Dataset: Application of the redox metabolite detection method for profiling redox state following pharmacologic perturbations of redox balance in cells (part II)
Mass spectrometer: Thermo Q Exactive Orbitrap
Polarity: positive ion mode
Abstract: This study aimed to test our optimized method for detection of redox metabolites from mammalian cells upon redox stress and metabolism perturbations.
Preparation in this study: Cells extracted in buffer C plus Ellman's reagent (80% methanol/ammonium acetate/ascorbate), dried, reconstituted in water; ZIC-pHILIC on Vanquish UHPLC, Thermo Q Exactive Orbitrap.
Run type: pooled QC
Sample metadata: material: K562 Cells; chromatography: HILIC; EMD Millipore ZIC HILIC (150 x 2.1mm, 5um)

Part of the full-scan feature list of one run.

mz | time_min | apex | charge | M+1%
391.101 | 8.59 | 7.7e5 | - | -
176.091 | 8.59 | 7.1e5 | 1 | 8
229.079 | 8.59 | 6.0e5 | - | -
193.094 | 8.59 | 5.1e5 | - | -
156.077 | 8.62 | 3.6e7 | - | -
146.165 | 8.62 | 1.5e7 | - | -
120.065 | 8.62 | 1.5e7 | 1 | 4
178.058 | 8.62 | 2.6e6 | - | -
129.138 | 8.62 | 2.1e6 | - | -
102.055 | 8.62 | 1.8e6 | - | -
74.060 | 8.62 | 1.3e6 | - | -
441.162 | 8.66 | 3.1e6 | 1 | 23
114.066 | 8.66 | 1.1e6 | - | -
251.123 | 8.66 | 6.1e5 | - | -
280.091 | 8.70 | 2.4e7 | 1 | 9
158.165 | 8.70 | 6.0e5 | - | -
491.179 | 8.70 | 4.9e5 | - | -
258.109 | 8.73 | 1.6e8 | 1 | 8
132.083 | 8.73 | 2.4e6 | - | -
296.065 | 8.73 | 1.9e6 | - | -
537.194 | 8.73 | 1.5e6 | - | -
104.107 | 8.73 | 8.2e5 | - | -
336.086 | 8.73 | 6.2e5 | - | -
612.169 | 8.73 | 5.3e5 | - | -
259.107 | 8.73 | 5.0e5 | - | -
389.179 | 8.77 | 4.8e6 | 1 | 16
132.081 | 8.77 | 2.8e6 | - | -
132.036 | 8.77 | 1.9e6 | - | -
132.085 | 8.77 | 1.4e6 | - | -
515.212 | 8.77 | 1.2e6 | - | -
132.059 | 8.77 | 9.5e5 | - | -
87.079 | 8.77 | 5.6e5 | - | -
666.129 | 8.77 | 5.1e5 | - | -
132.076 | 8.80 | 9.0e8 | 1 | 4
90.055 | 8.80 | 2.2e7 | 1 | 4
263.145 | 8.80 | 1.1e7 | 1 | 8
133.073 | 8.80 | 8.8e6 | 1 | 5
343.163 | 8.80 | 1.5e6 | 1 | 20
115.050 | 8.80 | 8.2e5 | - | -
72.055 | 8.80 | 5.7e5 | - | -
136.048 | 8.80 | 5.3e5 | - | -
132.066 | 8.84 | 4.6e7 | 1 | 5
86.060 | 8.84 | 2.6e6 | 1 | 6
147.168 | 8.84 | 1.2e6 | - | -
114.055 | 8.84 | 1.0e6 | - | -
154.058 | 8.87 | 7.9e5 | - | -
123.988 | 8.87 | 5.0e5 | - | -
129.066 | 8.91 | 1.1e7 | 1 | 6
141.999 | 8.91 | 1.3e6 | - | -
230.095 | 8.91 | 1.1e6 | - | -
154.047 | 8.91 | 7.8e5 | - | -
203.052 | 8.95 | 2.1e7 | 1 | 6
110.071 | 8.95 | 1.9e6 | 1 | 9
232.042 | 8.95 | 1.8e6 | - | -
391.101 | 8.95 | 1.0e6 | 1 | 15
214.032 | 8.95 | 8.4e5 | - | -
383.115 | 8.95 | 7.5e5 | - | -
194.102 | 8.95 | 6.7e5 | - | -
297.056 | 8.95 | 6.7e5 | - | -
176.091 | 8.95 | 6.3e5 | - | -
244.079 | 8.95 | 5.9e5 | - | -
156.076 | 8.98 | 3.5e7 | 1 | 7
234.076 | 8.98 | 4.3e6 | 1 | 9
355.067 | 8.98 | 3.1e6 | - | -
192.039 | 8.98 | 1.7e6 | - | -
165.088 | 8.98 | 1.3e6 | - | -
250.050 | 8.98 | 5.7e5 | - | -
170.057 | 9.02 | 1.6e7 | 1 | 4
229.118 | 9.02 | 6.0e6 | 1 | 12
348.069 | 9.02 | 1.4e6 | 1 | 15
152.031 | 9.02 | 1.0e6 | - | -
112.112 | 9.02 | 6.1e5 | - | -
169.058 | 9.05 | 1.1e7 | 1 | 6
118.086 | 9.05 | 2.2e6 | - | -
151.047 | 9.05 | 1.8e6 | - | -
686.096 | 9.05 | 7.5e5 | 1 | 25
185.032 | 9.05 | 7.1e5 | - | -
332.561 | 9.09 | 3.5e6 | 2 | 23
146.092 | 9.09 | 2.7e6 | - | -
542.068 | 9.09 | 6.3e5 | - | -
664.115 | 9.13 | 1.1e7 | 1 | 26
123.055 | 9.13 | 2.0e6 | - | -
147.082 | 9.13 | 1.4e6 | - | -
130.055 | 9.13 | 1.2e6 | - | -
147.028 | 9.13 | 5.0e5 | - | -
110.027 | 9.16 | 2.0e6 | - | -
147.083 | 9.16 | 1.7e6 | - | -
293.145 | 9.16 | 4.9e5 | - | -
147.076 | 9.20 | 2.7e8 | 1 | 6
130.050 | 9.20 | 2.2e8 | 1 | 5
84.044 | 9.20 | 1.1e7 | 1 | 4
101.071 | 9.20 | 3.0e6 | - | -
148.073 | 9.20 | 2.3e6 | 1 | 4
131.047 | 9.20 | 8.2e5 | - | -
102.055 | 9.20 | 7.9e5 | - | -
171.076 | 9.20 | 6.3e5 | - | -
130.057 | 9.23 | 5.6e5 | - | -
126.022 | 9.27 | 4.3e7 | 1 | 2
90.055 | 9.27 | 3.2e6 | - | -
251.036 | 9.27 | 2.7e6 | - | -
773.075 | 9.27 | 1.2e6 | 1 | 17
501.065 | 9.27 | 9.5e5 | - | -
626.078 | 9.27 | 5.1e5 | - | -
133.060 | 9.30 | 6.2e7 | 1 | 4
333.085 | 9.30 | 3.9e7 | 1 | 11
177.039 | 9.30 | 1.1e7 | 1 | 7
131.053 | 9.30 | 8.2e6 | - | -
87.055 | 9.30 | 5.5e6 | - | -
116.034 | 9.30 | 4.5e6 | 1 | 5
141.018 | 9.30 | 2.7e6 | 1 | 7
129.018 | 9.30 | 1.7e6 | - | -
523.048 | 9.30 | 1.3e6 | 1 | 11
398.032 | 9.30 | 1.2e6 | - | -
473.119 | 9.30 | 1.0e6 | - | -
95.013 | 9.30 | 7.1e5 | - | -
88.039 | 9.30 | 6.2e5 | - | -
273.018 | 9.30 | 5.6e5 | - | -
508.104 | 9.30 | 5.0e5 | - | -
74.023 | 9.30 | 5.0e5 | - | -
156.076 | 9.34 | 1.6e7 | - | -
118.086 | 9.34 | 2.0e6 | - | -
361.182 | 9.34 | 1.7e6 | - | -
148.003 | 9.34 | 1.4e6 | - | -
194.066 | 9.34 | 1.0e6 | - | -
281.061 | 9.34 | 5.9e5 | - | -
204.043 | 9.34 | 5.3e5 | - | -
155.042 | 9.38 | 6.6e6 | 1 | 4
199.021 | 9.38 | 5.0e6 | 1 | 8
86.060 | 9.38 | 8.9e5 | - | -
375.040 | 9.38 | 8.7e5 | - | -
90.055 | 9.41 | 1.7e7 | 1 | 3
227.113 | 9.41 | 5.1e6 | 1 | 10
104.070 | 9.45 | 1.0e7 | 1 | 4
87.044 | 9.45 | 2.0e6 | - | -
86.060 | 9.45 | 1.8e6 | - | -
263.073 | 9.45 | 5.9e5 | - | -
355.067 | 9.48 | 3.8e6 | 1 | 12
106.050 | 9.52 | 1.3e6 | - | -
234.076 | 9.52 | 7.8e5 | - | -
399.143 | 9.56 | 3.7e7 | 1 | 16
298.096 | 9.56 | 1.5e6 | 1 | 14
250.093 | 9.56 | 9.4e5 | - | -
106.050 | 9.59 | 2.7e6 | - | -
538.134 | 9.59 | 8.3e5 | - | -
216.063 | 9.63 | 1.8e6 | - | -
76.039 | 9.63 | 1.3e6 | - | -
184.066 | 9.66 | 5.1e6 | - | -
184.080 | 9.66 | 3.4e6 | - | -
395.160 | 9.66 | 2.4e6 | - | -
184.062 | 9.66 | 2.2e6 | - | -
102.055 | 9.66 | 1.5e6 | - | -
582.209 | 9.66 | 1.3e6 | 1 | 18
242.076 | 9.66 | 5.9e5 | - | -
184.073 | 9.70 | 9.3e8 | 1 | 5
367.138 | 9.70 | 1.9e8 | 1 | 11
550.204 | 9.70 | 4.3e6 | 1 | 17
389.121 | 9.70 | 4.1e6 | 1 | 13
124.999 | 9.70 | 3.1e6 | - | -
185.070 | 9.70 | 2.6e6 | - | -
84.044 | 9.70 | 2.4e6 | - | -
427.105 | 9.70 | 2.4e6 | 1 | 16
339.107 | 9.70 | 2.3e6 | - | -
378.122 | 9.70 | 1.0e6 | 2 | 41
86.096 | 9.70 | 8.1e5 | - | -
572.186 | 9.70 | 7.5e5 | - | -
156.042 | 9.70 | 7.2e5 | - | -
104.107 | 9.70 | 5.7e5 | - | -
148.060 | 9.73 | 5.4e7 | 1 | 5
184.006 | 9.73 | 1.5e6 | - | -
184.059 | 9.73 | 9.0e5 | - | -
98.984 | 9.73 | 7.1e5 | - | -
469.655 | 9.73 | 6.5e5 | - | -
353.107 | 9.73 | 5.4e5 | - | -
206.055 | 9.77 | 6.6e6 | 1 | 7
176.055 | 9.77 | 1.6e6 | - | -
159.076 | 9.77 | 1.5e6 | - | -
158.045 | 9.77 | 7.1e5 | - | -
381.102 | 9.77 | 6.1e5 | - | -
184.089 | 9.77 | 5.0e5 | - | -
134.044 | 9.81 | 1.8e6 | - | -
176.103 | 9.81 | 1.8e6 | - | -
222.029 | 9.81 | 6.4e5 | - | -
112.112 | 9.81 | 6.0e5 | - | -
184.101 | 9.81 | 5.2e5 | - | -
184.083 | 9.84 | 2.3e6 | - | -
147.168 | 9.84 | 8.2e5 | - | -
262.050 | 9.88 | 4.9e6 | - | -
688.133 | 9.88 | 2.9e6 | 1 | 27
355.067 | 9.88 | 5.4e5 | - | -
162.076 | 9.88 | 5.1e5 | - | -
505.068 | 9.91 | 3.5e7 | 1 | 19
710.116 | 9.91 | 1.1e6 | 1 | 30
306.074 | 9.91 | 1.1e6 | - | -
88.039 | 9.91 | 6.3e5 | - | -
527.051 | 9.95 | 2.2e6 | 1 | 23
173.021 | 9.95 | 7.3e5 | - | -
132.076 | 10.02 | 1.3e6 | - | -
489.114 | 10.06 | 1.8e6 | 1 | 16
428.036 | 10.06 | 1.6e6 | 1 | 11
114.066 | 10.06 | 1.4e6 | 1 | 5
